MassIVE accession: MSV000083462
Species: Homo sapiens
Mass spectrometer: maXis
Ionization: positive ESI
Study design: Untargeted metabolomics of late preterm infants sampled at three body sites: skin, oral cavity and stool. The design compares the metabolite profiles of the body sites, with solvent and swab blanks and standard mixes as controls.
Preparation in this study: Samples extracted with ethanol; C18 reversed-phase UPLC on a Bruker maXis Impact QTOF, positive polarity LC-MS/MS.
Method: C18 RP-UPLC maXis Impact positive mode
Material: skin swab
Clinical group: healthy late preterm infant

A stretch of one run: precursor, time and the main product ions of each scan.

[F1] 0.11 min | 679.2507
mz: [337.1035,338.1089,365.1360,366.1378,367.1398,622.0234]
int: [510,133,1000,255,23,23]

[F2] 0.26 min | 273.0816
mz: [127.0397,131.0186,137.0277,143.0182,144.0217,145.0298,146.0339,155.0186,161.0298,162.0327,163.0272,173.0303,175.0255,185.0291,191.0409,203.0401,221.0501,245.0521]
int: [133,203,126,840,142,145,100,549,1000,233,192,979,127,288,133,341,149,160]

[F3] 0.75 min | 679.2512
mz: [337.1037,338.1083,365.1349,366.1379]
int: [518,128,1000,198]

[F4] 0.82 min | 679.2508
mz: [337.1047,338.1067,365.1353,366.1380,367.1349]
int: [561,89,1000,258,36]

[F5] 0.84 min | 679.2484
mz: [337.1035,338.1063,365.1353,366.1364,367.1379]
int: [537,117,1000,223,28]

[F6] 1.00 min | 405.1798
mz: [143.1062,149.0602,163.0749,181.0515,191.0596,199.0637,217.0740,218.0796,227.0552,233.0656,235.0842,236.0893,245.0193,245.0681,246.0726,263.0798,264.0839,341.1534]
int: [75,49,37,71,38,430,1000,106,131,38,379,42,42,867,51,503,44,87]

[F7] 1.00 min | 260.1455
mz: [118.0457,125.0960,127.0520,143.1054,144.0612,151.0715,162.0813,163.0063,171.0846,180.0900,181.0533,191.0587,198.1461,199.0645,215.0239,217.0735,218.0780,235.0846]
int: [200,93,212,69,102,82,131,64,1000,364,67,95,85,157,50,285,110,95]

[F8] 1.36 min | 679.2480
mz: [337.1037,338.1052,365.0606,365.1359,366.1400]
int: [573,108,31,1000,310]

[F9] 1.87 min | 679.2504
mz: [337.1027,338.1053,365.1346,366.1393]
int: [418,112,1000,252]

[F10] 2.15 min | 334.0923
mz: [77.0412,105.0333,106.0368,149.0591,150.0625,151.0638,167.0674,197.0120,215.0249,221.0694]
int: [25,269,46,1000,94,21,22,24,27,20]

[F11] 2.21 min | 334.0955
mz: [105.0331,149.0586,150.0628,197.0094,203.0567,215.0170]
int: [243,1000,90,22,22,29]

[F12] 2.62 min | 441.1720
mz: [185.0413,201.0326,204.0773,209.0726,229.0725,238.0718,243.0539,251.1241,252.1278,253.1288,257.0668,261.0661,279.1218,353.0697,441.1711]
int: [26,16,29,25,36,17,42,127,75,31,14,45,40,16,1000]

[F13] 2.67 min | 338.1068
mz: [261.0707,338.1049]
int: [404,1000]

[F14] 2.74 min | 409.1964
mz: [105.0346,149.0567,203.0491,209.0781,217.0777,223.0933,229.1208,391.1034,391.1930,392.1958,393.1978,394.1957,407.1829,409.1993]
int: [29,21,37,26,25,21,49,24,869,154,37,24,74,1000]

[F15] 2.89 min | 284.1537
mz: [95.0493,99.0451,105.0341,107.0523,109.0630,121.1024,123.0448,135.0785,149.0943,161.0533,165.0907,167.0698,195.1016,247.1330,265.1378,266.1438,282.1414,284.1505]
int: [63,110,75,51,75,50,58,82,50,62,74,109,61,95,1000,280,141,265]

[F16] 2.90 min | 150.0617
mz: [77.0400,95.0342,95.0509,105.0344,105.0680,106.0418]
int: [125,52,127,1000,72,90]

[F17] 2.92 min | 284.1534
mz: [99.0447,123.0803,125.0572,137.0630,139.0724,149.0606,149.0972,165.0891,197.0111,199.0320,207.0986,215.0230,247.1318,259.0866,265.1388,266.1419,282.1373,284.1546]
int: [88,54,56,58,56,74,47,53,83,56,79,51,72,49,1000,105,87,301]

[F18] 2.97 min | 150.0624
mz: [77.0388,78.0417,95.0501,105.0100,105.0352,124.9910]
int: [105,65,204,51,1000,44]

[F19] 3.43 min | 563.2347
mz: [227.0582,245.0677,247.0900,263.0793,267.1551,285.1299,299.0956,301.0949,302.0981,305.1360,317.0680,319.1050,320.1084,321.1259,337.1102,563.2352]
int: [26,120,42,225,126,22,26,339,46,28,32,1000,141,61,39,73]

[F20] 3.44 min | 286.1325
mz: [105.0716,111.0812,123.0818,125.0576,139.0752,142.0644,145.0990,151.0704,160.0750,177.1269,185.0471,191.0913,205.1252,209.1157,245.0648,251.1235,257.0954,286.1357]
int: [305,241,320,1000,310,410,312,491,396,295,300,280,260,892,290,496,285,604]

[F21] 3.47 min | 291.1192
mz: [107.0862,109.0656,121.1024,123.0788,125.1008,133.1005,135.0800,137.0973,151.1113,167.1396,173.1328,191.1435,209.1538,215.0221,227.1631,251.1025,289.1070,291.1206]
int: [56,61,57,53,59,60,74,81,79,51,59,51,148,63,66,93,56,1000]

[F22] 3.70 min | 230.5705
mz: [56.9691,77.0388,95.0487,100.9909,105.0337,106.0372,119.0000,145.0163,149.0591,150.0610,160.9908,163.0268,179.0002,181.0376,197.0110,198.0138,215.0211,216.0253]
int: [32,62,92,31,908,93,41,29,545,68,175,62,411,46,653,52,1000,77]

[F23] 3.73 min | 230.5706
mz: [56.9681,77.0396,95.0499,105.0339,106.0365,137.0108,145.0156,149.0588,150.0615,160.9899,163.0275,179.0011,180.0038,181.0386,197.0115,198.0142,215.0217,216.0270]
int: [39,60,101,954,102,35,28,504,82,135,71,284,35,55,604,56,1000,75]

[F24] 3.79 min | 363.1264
mz: [105.0328,107.0495,125.0954,163.0281,163.0748,181.0376,186.0630,195.0664,197.0126,205.1202,211.0713,215.0226,223.0821,237.0742,279.1402,285.0608,349.1993,353.1072]
int: [1000,223,235,503,231,412,316,566,292,209,264,326,257,219,204,646,418,427]

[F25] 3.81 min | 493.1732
mz: [213.0894,215.0231,223.0748,233.0791,237.0928,263.0775,279.1369,280.1418,281.1340,281.1702,283.1493,285.0608,297.1477,298.1541,301.0938,302.0967,319.1060,491.2570]
int: [121,132,162,208,156,256,767,139,332,147,243,251,665,126,1000,195,314,172]

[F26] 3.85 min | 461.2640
mz: [89.0605,123.0798,133.0845,137.0620,175.0731,177.1098,195.0660,204.0425,217.0842,233.0767,234.0806,249.1145,249.1448,251.1626,267.0501,289.0621,289.1013,303.1004]
int: [179,50,126,60,51,87,57,56,56,1000,209,50,216,64,55,52,53,55]

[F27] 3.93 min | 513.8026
mz: [89.0593,109.1011,127.0359,133.0843,135.1158,137.0955,144.0777,175.1470,177.1112,193.1589,211.1692,233.0777,267.1538,303.1278,305.1360,306.1409,511.2495,511.2835]
int: [381,512,185,739,595,232,326,425,327,801,791,232,176,183,1000,185,217,236]

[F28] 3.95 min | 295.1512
mz: [79.0544,105.0367,111.0798,125.0983,129.0697,133.1010,145.0994,149.0938,160.9896,161.0948,179.0022,197.0119,211.0746,215.0237,225.0906,293.1347,293.1737,295.1510]
int: [45,48,43,49,54,46,45,96,46,46,82,152,219,101,52,51,70,1000]

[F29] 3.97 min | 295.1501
mz: [105.0330,105.0709,107.0837,131.0840,135.0783,139.1079,149.0961,157.1038,163.1094,197.0096,211.0759,215.0201,225.0904,259.0858,276.1931,293.1329,293.1704,295.1490]
int: [69,60,71,51,97,47,122,48,75,67,138,94,87,64,70,62,62,1000]

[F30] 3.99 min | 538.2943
mz: [89.0597,124.0780,133.0858,155.0998,177.1132,178.1172,277.0950,295.1536,325.1547,335.1796,337.1017,338.1021,339.1383,477.2463,535.2803,535.7859,536.2897,538.2932]
int: [131,58,232,47,66,52,66,59,58,56,204,43,42,58,167,85,68,1000]

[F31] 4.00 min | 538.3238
mz: [80.0545,89.0591,102.0672,124.0815,133.0854,177.1110,243.0891,261.1024,267.1553,277.1011,281.1336,337.1015,337.1618,351.1451,351.1760,477.2509,535.2859,536.2913]
int: [222,377,298,173,1000,434,504,393,206,176,158,804,183,173,175,156,643,244]

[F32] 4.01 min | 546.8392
mz: [89.0609,133.0849,137.0621,177.1129,233.0772,233.1151,267.1574,279.1551,305.1333,321.1632,323.1384,335.1476,335.1841,337.1034,338.1071,349.1627,365.1393,545.2806]
int: [72,133,21,105,148,24,22,22,31,29,34,22,29,1000,184,26,32,30]

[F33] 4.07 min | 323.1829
mz: [99.0455,105.0705,121.0637,125.0583,125.0945,135.0799,137.0648,139.0743,147.0767,165.0917,177.0901,205.1204,209.1105,305.1702,307.1880,321.1316,321.1672,323.1815]
int: [62,48,56,53,62,59,49,49,50,74,63,68,94,66,55,314,168,1000]

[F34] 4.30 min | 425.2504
mz: [93.0724,121.0658,123.0397,123.0810,139.0761,149.0625,165.0890,167.0710,193.0914,211.0959,247.0863,267.1153,271.0822,281.1380,365.1880,423.2030,423.2339,425.2504]
int: [39,39,39,49,62,45,41,42,37,44,41,40,54,49,38,207,319,1000]

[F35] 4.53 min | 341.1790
mz: [95.0843,105.0334,131.0005,149.0119,150.9850,163.0749,163.1086,167.0228,181.0781,209.0271,215.0214,222.1164,229.0744,247.0870,251.0981,253.0152,269.1024,287.1173]
int: [91,1000,139,249,97,910,109,143,84,106,105,83,131,110,93,97,247,368]

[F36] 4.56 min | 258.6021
mz: [77.0398,95.0497,105.0339,106.0367,160.9908,163.0746,164.0773,179.0011,197.0121,198.0153,215.0223,216.0249]
int: [25,43,1000,95,34,424,61,93,194,26,317,32]

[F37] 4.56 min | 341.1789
mz: [105.0337,106.0355,109.0630,109.1013,123.0783,149.0098,150.9832,163.0749,178.9978,197.0103,205.1219,209.0268,223.1338,253.0121,269.1086,287.1158,291.1959,339.1797]
int: [1000,89,100,99,113,115,115,885,96,107,203,104,113,90,146,233,120,126]

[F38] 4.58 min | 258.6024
mz: [95.0496,105.0338,106.0369,131.0012,151.0263,160.9902,163.0747,164.0779,179.0022,180.0068,191.0574,197.0116,211.0259,215.0217,216.0218,229.0432,233.0333]
int: [48,1000,115,24,25,78,416,98,137,23,21,230,26,426,31,29,45]

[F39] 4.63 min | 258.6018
mz: [59.0528,95.0491,105.0335,106.0366,115.0069,160.9909,163.0498,163.0750,164.0779,179.0010,191.0592,197.0112,209.0697,215.0222,216.0244,217.0238,219.0137,233.0301]
int: [25,34,1000,87,25,114,24,444,79,294,54,553,35,839,45,26,25,25]

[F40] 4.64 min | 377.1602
mz: [105.0340,145.0703,149.0564,160.9913,179.0020,189.1118,191.0595,197.0122,197.0832,206.0882,209.0694,215.0220,233.0309,258.1003,295.0533,295.0857,296.0862,313.0942]
int: [216,75,55,57,159,55,100,317,218,137,169,570,84,1000,58,349,73,291]

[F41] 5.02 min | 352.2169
mz: [109.0985,151.1096,157.1007,163.0754,163.1118,247.0826,350.2031,352.2188]
int: [231,224,234,206,242,298,373,1000]

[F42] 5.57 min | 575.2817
mz: [123.0440,123.0819,125.0949,189.1100,223.0754,227.1259,245.1372,249.0905,261.1086,277.1234,335.2212,337.1034,338.1097,365.1393,366.1427,573.3071,573.3492,575.2856]
int: [132,110,120,119,165,241,111,172,683,168,105,1000,209,372,105,147,125,369]

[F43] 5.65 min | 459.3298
mz: [109.1013,125.0956,149.0566,151.0748,233.0798,245.0520,247.0811,249.1065,250.1141,275.1688,457.2540,457.3111,459.3285]
int: [45,39,34,36,53,38,33,53,37,34,52,174,1000]

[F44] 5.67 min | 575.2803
mz: [107.0490,143.1069,211.0742,223.0740,224.0836,227.1249,245.1431,261.1096,262.1120,335.2215,337.1035,338.1096,365.1357,366.1385,398.1862,399.1713,573.3122,575.2778]
int: [84,74,113,98,137,191,112,647,108,110,1000,181,207,114,120,81,149,364]

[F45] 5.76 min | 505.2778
mz: [95.0871,125.0964,145.1017,181.0831,211.0893,223.1212,251.0884,261.1100,317.1727,318.1771,319.1851,333.1996,435.1708,502.3340,503.2555,503.3060,503.3535,505.2800]
int: [49,41,47,47,39,36,47,65,542,131,52,34,35,75,141,330,1000,346]

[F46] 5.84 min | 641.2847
mz: [125.0976,227.1264,263.0806,277.2175,295.2276,331.1882,333.2049,335.2184,336.2242,337.1017,337.2324,369.1940,453.1814,454.1848,471.1879,638.3259,639.3309,641.2828]
int: [108,506,221,103,372,195,137,1000,146,190,151,134,581,173,382,140,230,786]

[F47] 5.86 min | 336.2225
mz: [105.0345,151.0591,159.1151,193.1204,215.0217,247.0813,251.0761,259.1659,294.2410,336.2251]
int: [373,188,172,182,176,240,160,311,285,1000]

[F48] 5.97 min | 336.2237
mz: [95.0503,105.0339,106.0372,149.0596,150.0635,151.0655,160.9904,179.0016,180.0044,197.0118,198.0173,215.0225,216.0258,219.0177,233.0323,267.0540,268.0583,285.0645]
int: [35,788,80,1000,150,78,84,247,34,460,41,746,72,25,42,86,23,106]

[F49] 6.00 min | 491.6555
mz: [105.0339,149.0596,150.0631,179.0017,197.0121,215.0226,267.0539,273.0780,285.0648,334.0960,335.0993,336.0934,345.0635,371.0807,372.0839,389.0909,475.1071,476.1104]
int: [287,529,54,31,58,98,56,23,82,1000,122,23,30,114,24,89,281,79]

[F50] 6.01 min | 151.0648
mz: [77.0397,95.0497,96.0535,105.0357,106.0385,149.0597]
int: [183,299,38,1000,162,185]

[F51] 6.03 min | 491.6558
mz: [105.0338,106.0374,149.0595,150.0632,179.0010,197.0121,215.0226,267.0539,273.0773,285.0643,334.0961,335.0984,345.0638,371.0796,372.0850,389.0909,475.1071,476.1106]
int: [287,24,522,55,32,60,107,58,28,91,1000,117,30,118,25,90,280,78]

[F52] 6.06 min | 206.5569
mz: [56.9692,77.0398,95.0484,105.0341,117.0033,150.9825,160.9934,179.0024,197.0120]
int: [104,115,140,1000,105,136,139,472,922]

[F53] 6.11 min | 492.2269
mz: [105.0339,149.0595,150.0631,179.0019,197.0123,215.0225,267.0539,273.0762,285.0649,334.0959,335.0992,336.0938,345.0638,371.0804,372.0844,389.0912,475.1069,476.1110]
int: [271,527,55,30,53,95,54,28,87,1000,103,29,31,108,25,93,274,65]

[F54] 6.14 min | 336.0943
mz: [77.0401,95.0490,105.0340,106.0376,149.0596,150.0630,151.0650,160.9906,179.0022,197.0117,198.0153,215.0225,216.0270,233.0339,267.0536,285.0642]
int: [38,59,880,84,1000,211,75,96,263,529,38,837,71,48,76,122]

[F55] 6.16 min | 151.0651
mz: [77.0397,78.0423,95.0499,96.0538,105.0362,106.0385,149.0590]
int: [182,24,315,32,1000,161,162]

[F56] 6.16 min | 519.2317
mz: [105.0339,149.0597,150.0644,193.0866,275.1208,285.0676,334.0963,335.1032,337.1288,353.1714,353.6696,371.0822,389.0927,475.1086,476.1122,493.1191,517.2889,517.3235]
int: [199,1000,101,91,34,28,365,35,46,36,21,43,41,81,25,61,48,53]

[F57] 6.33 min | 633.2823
mz: [149.0587,261.1076,279.2337,281.2512,299.2554,319.1884,320.1385,321.1483,337.1062,338.1073,351.1287,365.1307,391.2477,615.2653,630.7755,631.2709,631.3427,633.2831]
int: [13,11,15,17,14,16,121,16,56,12,13,11,20,13,17,78,26,1000]

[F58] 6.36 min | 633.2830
mz: [294.1458,318.1290,319.2238,320.1389,321.1433,321.2057,337.1069,351.1201,365.1366,391.2373,474.1807,577.2831,630.2758,630.3416,630.4055,631.2646,631.3471,633.2836]
int: [31,31,29,146,32,25,86,73,34,19,24,21,22,19,21,212,47,1000]

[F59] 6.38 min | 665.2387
mz: [337.1046,337.2400,338.1094,339.1089,351.1209,351.1917,352.1240,353.1286,367.1564,369.1991,371.2131,663.3372,663.4286]
int: [627,24,112,22,1000,25,193,29,22,40,22,40,58]

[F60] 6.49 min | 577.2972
mz: [107.0490,123.0427,133.0656,149.0598,187.1114,261.1111,275.1211,277.1213,279.1364,337.1046,338.1076,365.1341,383.1655,385.1785,395.2024,559.2838,560.2905,575.3178]
int: [153,179,199,164,163,548,172,155,268,892,247,162,207,301,339,1000,429,326]
